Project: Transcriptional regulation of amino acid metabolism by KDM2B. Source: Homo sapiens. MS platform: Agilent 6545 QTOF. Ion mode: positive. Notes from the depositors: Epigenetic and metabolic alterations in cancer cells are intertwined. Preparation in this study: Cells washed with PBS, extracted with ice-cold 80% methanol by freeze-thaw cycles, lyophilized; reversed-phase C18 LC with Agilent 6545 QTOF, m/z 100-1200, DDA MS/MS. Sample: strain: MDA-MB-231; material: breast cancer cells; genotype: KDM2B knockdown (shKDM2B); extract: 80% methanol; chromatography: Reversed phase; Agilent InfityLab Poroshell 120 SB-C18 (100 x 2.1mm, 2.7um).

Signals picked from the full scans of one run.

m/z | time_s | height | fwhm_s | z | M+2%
274.6460 | 274 | 1.7e5 | 4 | 2 | -
209.1015 | 275 | 1.8e5 | 4 | - | -
254.1594 | 275 | 1.6e5 | 4 | - | -
194.0074 | 276 | 2.3e5 | 45 | - | -
243.1331 | 277 | 7.1e5 | 4 | 1 | -
302.1952 | 277 | 3.9e5 | 4 | 1 | -
233.0586 | 278 | 4.8e5 | 4 | - | -
449.2231 | 278 | 1.8e5 | 4 | 1 | -
240.1803 | 279 | 6.1e5 | 4 | - | -
212.1490 | 279 | 4.1e5 | 4 | - | -
152.1281 | 280 | 1.1e6 | 4 | - | -
180.1592 | 280 | 6.9e5 | 4 | - | -
135.1013 | 280 | 6.7e5 | 3 | - | -
117.1023 | 280 | 5.7e5 | 205 | - | -
158.0963 | 280 | 2.8e5 | 32 | - | -
493.1948 | 280 | 1.7e5 | 6 | - | -
382.1960 | 282 | 3.6e5 | 4 | 1 | -
222.1122 | 282 | 1.8e5 | 5 | - | -
119.0856 | 283 | 4.3e5 | 548 | - | -
295.0777 | 283 | 2.3e5 | 4 | 1 | -
146.1174 | 284 | 9.3e5 | 6 | - | -
469.1247 | 284 | 2.1e5 | 4 | 1 | -
111.0441 | 284 | 1.7e5 | 23 | - | -
103.0868 | 284 | 1.4e5 | 50 | - | -
483.1212 | 285 | 1.7e5 | 5 | 1 | -
417.2155 | 288 | 2.3e5 | 4 | 2 | -
231.1699 | 288 | 2.2e5 | 4 | - | -
213.1594 | 288 | 1.6e5 | 213 | - | -
276.1010 | 289 | 3.0e5 | 3 | 2 | -
239.1054 | 289 | 2.9e5 | 4 | - | -
120.0656 | 289 | 2.2e5 | 60 | - | -
208.0637 | 289 | 2.1e5 | 4 | - | -
235.1105 | 291 | 5.0e5 | 4 | 1 | -
206.1022 | 291 | 6.6e5 | 6 | 1 | -
412.7100 | 293 | 3.7e5 | 4 | 2 | -
175.9850 | 295 | 4.7e5 | 130 | - | -
111.0806 | 295 | 1.4e5 | 10 | - | -
260.1597 | 298 | 2.8e5 | 4 | - | -
177.9803 | 298 | 2.2e5 | 87 | - | -
238.1068 | 298 | 3.5e5 | 4 | - | -
234.1330 | 298 | 2.8e5 | 14 | - | -
205.0030 | 298 | 1.9e5 | 67 | - | -
168.0076 | 300 | 2.1e5 | 224 | - | -
180.1592 | 301 | 1.4e6 | 4 | 1 | -
135.1013 | 301 | 1.3e6 | 4 | - | -
224.1658 | 301 | 2.4e5 | 4 | - | -
111.0441 | 301 | 1.7e5 | 10 | - | -
280.1284 | 301 | 9.0e5 | 4 | 1 | -
129.0546 | 301 | 1.3e5 | 6 | - | -
146.1174 | 302 | 4.7e5 | 3 | - | -
250.1281 | 302 | 1.3e5 | 26 | - | -
243.1825 | 303 | 3.4e5 | 5 | 2 | -
197.1280 | 303 | 2.4e5 | 4 | - | -
247.1280 | 304 | 1.4e5 | 5 | - | -
367.1498 | 305 | 7.0e5 | 5 | 1 | 3
481.7377 | 305 | 3.0e5 | 4 | 2 | -
436.2281 | 305 | 1.6e5 | 4 | 1 | -
113.0598 | 307 | 4.7e5 | 9 | - | -
131.0703 | 307 | 1.9e5 | 4 | - | -
293.1162 | 308 | 1.5e5 | 4 | - | -
227.0786 | 308 | 1.3e6 | 5 | 1 | -
144.0806 | 308 | 1.0e6 | 4 | - | -
118.0653 | 308 | 9.4e5 | 3 | - | -
294.1439 | 308 | 7.3e5 | 4 | 1 | -
289.0493 | 308 | 5.2e5 | 5 | - | -
305.0222 | 308 | 4.3e5 | 4 | 1 | 38
250.1542 | 308 | 3.3e5 | 3 | - | -
143.0709 | 308 | 2.3e5 | 14 | - | -
258.0084 | 308 | 2.0e5 | 3 | - | -
336.0395 | 308 | 2.0e5 | 4 | - | -
221.0918 | 308 | 2.0e5 | 6 | - | -
384.1776 | 308 | 1.9e5 | 6 | 1 | -
237.0864 | 308 | 1.6e5 | 5 | - | -
95.0858 | 308 | 1.6e5 | 119 | - | -
111.0805 | 308 | 1.4e5 | 16 | - | -
304.0136 | 309 | 6.7e5 | 5 | - | -
158.0837 | 309 | 4.8e5 | 5 | - | -
203.0811 | 309 | 3.2e5 | 4 | - | -
160.0755 | 309 | 2.6e5 | 4 | - | -
86.0969 | 310 | 3.2e5 | 3 | - | -
223.1072 | 310 | 2.1e5 | 4 | - | -
234.0789 | 311 | 4.7e5 | 5 | - | -
165.1118 | 311 | 3.3e5 | 4 | - | -
182.1385 | 311 | 1.4e5 | 4 | - | -
210.1698 | 311 | 1.4e5 | 4 | - | -
295.1643 | 311 | 3.3e5 | 4 | 1 | -
204.1227 | 311 | 2.5e5 | 24 | - | -
129.0546 | 311 | 2.0e5 | 9 | - | -
392.1481 | 312 | 1.6e5 | 4 | 1 | -
200.0916 | 313 | 2.4e5 | 4 | - | -
178.1335 | 313 | 1.5e5 | 6 | - | -
231.1695 | 314 | 4.0e5 | 5 | - | -
338.2044 | 315 | 1.2e6 | 5 | 3 | -
506.8038 | 315 | 4.6e5 | 5 | 2 | -
152.0703 | 315 | 1.6e5 | 15 | - | -
428.7471 | 316 | 1.9e5 | 4 | 2 | -
357.1114 | 316 | 1.4e5 | 9 | - | -
86.0606 | 317 | 3.1e5 | 99 | - | -
247.1435 | 317 | 2.0e5 | 4 | - | -
234.1329 | 317 | 1.8e5 | 9 | - | -
146.0809 | 317 | 1.8e5 | 108 | - | -
347.1924 | 318 | 7.5e5 | 4 | 1 | -
205.9872 | 318 | 1.7e5 | 313 | - | -
127.0389 | 318 | 5.6e5 | 99 | - | -
274.1757 | 318 | 2.6e5 | 4 | 1 | -
111.0441 | 318 | 1.3e5 | 13 | - | -
307.1315 | 319 | 2.8e5 | 9 | 1 | -
229.1181 | 319 | 2.6e5 | 4 | - | -
235.1685 | 320 | 1.5e5 | 14 | - | -
222.0794 | 324 | 1.5e6 | 5 | 1 | -
192.0684 | 324 | 1.3e6 | 4 | 1 | -
237.1262 | 324 | 5.4e5 | 4 | - | -
190.0528 | 324 | 3.1e5 | 4 | - | -
281.1124 | 325 | 9.1e5 | 4 | 1 | 2
109.1014 | 326 | 1.7e5 | 5 | - | -
234.0788 | 327 | 3.4e5 | 6 | - | -
310.1490 | 327 | 3.0e5 | 4 | 1 | -
424.2069 | 327 | 1.9e5 | 4 | 1 | -
277.1177 | 328 | 3.1e5 | 4 | - | -
152.1278 | 329 | 5.1e5 | 4 | - | -
180.1593 | 329 | 4.7e5 | 4 | - | -
293.1156 | 329 | 2.3e5 | 5 | 1 | -
413.2025 | 329 | 1.5e5 | 8 | - | -
324.0923 | 330 | 9.2e5 | 4 | 1 | 4
136.0616 | 330 | 8.6e5 | 6 | - | -
338.1081 | 330 | 3.8e5 | 4 | - | -
323.0959 | 330 | 2.1e5 | 4 | - | -
181.0284 | 330 | 1.4e5 | 90 | - | -
296.0805 | 331 | 1.1e6 | 4 | 1 | -
192.0652 | 331 | 6.4e5 | 4 | - | -
340.0878 | 331 | 1.8e5 | 5 | 1 | -
272.6414 | 331 | 1.7e5 | 5 | 2 | -
270.1541 | 332 | 2.1e5 | 5 | 1 | -
332.1813 | 333 | 2.5e5 | 4 | 1 | -
215.0915 | 333 | 1.6e5 | 148 | - | -
224.1275 | 333 | 1.4e5 | 367 | - | -
258.6619 | 334 | 5.1e5 | 7 | 2 | -
284.2065 | 334 | 4.6e5 | 5 | 1 | -
875.7570 | 334 | 1.6e5 | 4 | - | -
875.9595 | 334 | 1.5e5 | 4 | - | -
875.5602 | 334 | 1.4e5 | 4 | - | -
191.9715 | 335 | 1.4e5 | 89 | - | -
377.1842 | 336 | 1.1e6 | 4 | 1 | 5
393.1795 | 336 | 8.3e5 | 4 | 1 | 3
160.0424 | 337 | 1.1e6 | 5 | - | -
178.0529 | 337 | 4.9e5 | 4 | - | -
195.0794 | 337 | 1.9e5 | 3 | - | -
173.0286 | 338 | 1.1e6 | 310 | - | -
155.0700 | 338 | 1.4e5 | 32 | - | -
168.9800 | 339 | 1.9e5 | 226 | - | -
250.1279 | 339 | 1.6e5 | 62 | - | -
261.1436 | 339 | 7.8e5 | 5 | - | -
263.1423 | 339 | 3.6e5 | 4 | - | -
279.1369 | 340 | 5.7e5 | 4 | 1 | -
478.7533 | 341 | 1.4e5 | 4 | 2 | -
136.9893 | 341 | 1.0e6 | 313 | - | -
486.7502 | 341 | 1.6e5 | 4 | 2 | -
269.0945 | 343 | 3.8e5 | 4 | 1 | -
158.0963 | 346 | 2.5e5 | 83 | - | -
404.7052 | 346 | 2.4e5 | 4 | 2 | -
216.1226 | 346 | 2.1e5 | 8 | - | -
436.2257 | 346 | 2.0e5 | 4 | 2 | -
428.2290 | 346 | 1.5e5 | 4 | 2 | -
176.0931 | 346 | 1.4e5 | 140 | - | -
204.1227 | 347 | 2.6e5 | 11 | - | -
420.7006 | 347 | 1.7e5 | 4 | 1 | -
412.7038 | 347 | 1.5e5 | 4 | 2 | -
232.1537 | 348 | 2.3e5 | 24 | 1 | -
421.2557 | 349 | 4.2e5 | 4 | 1 | -
114.0663 | 349 | 3.7e5 | 6 | - | -
130.1590 | 350 | 1.0e6 | 6 | - | -
120.0807 | 350 | 4.7e5 | 5 | - | -
157.1335 | 351 | 1.2e6 | 67 | - | -
419.1971 | 352 | 1.4e5 | 4 | 2 | -
160.1332 | 354 | 7.2e5 | 5 | - | -
129.0909 | 354 | 7.2e5 | 6 | - | -
246.1692 | 354 | 4.8e5 | 6 | - | -
247.0742 | 354 | 3.2e5 | 5 | - | -
181.0380 | 354 | 1.8e5 | 9 | - | -
147.1015 | 354 | 1.8e5 | 5 | - | -
155.0700 | 355 | 1.6e5 | 30 | - | -
302.1592 | 356 | 2.5e5 | 44 | 1 | -
274.1275 | 356 | 1.4e5 | 6 | 1 | -
261.1437 | 356 | 1.0e6 | 4 | - | -
217.0970 | 359 | 8.0e5 | 4 | - | -
470.6171 | 359 | 1.7e5 | 5 | 3 | -
601.3339 | 359 | 1.4e5 | 7 | 1 | -
457.2529 | 361 | 2.6e5 | 5 | 2 | -
91.0394 | 361 | 3.1e5 | 145 | - | -
143.1066 | 361 | 2.8e5 | 14 | - | -
105.0338 | 362 | 8.7e5 | 4 | - | -
225.1227 | 362 | 3.9e5 | 4 | 1 | -
306.1539 | 363 | 1.4e5 | 65 | - | -
697.9944 | 364 | 1.6e5 | 3 | 3 | -
644.3355 | 364 | 2.4e5 | 4 | 1 | -
264.1438 | 365 | 2.9e5 | 67 | 1 | -
103.0868 | 366 | 4.5e5 | 11 | - | -
292.1751 | 366 | 3.1e5 | 144 | - | -
125.0389 | 366 | 2.4e5 | 331 | - | -
247.0745 | 368 | 1.5e5 | 5 | - | -
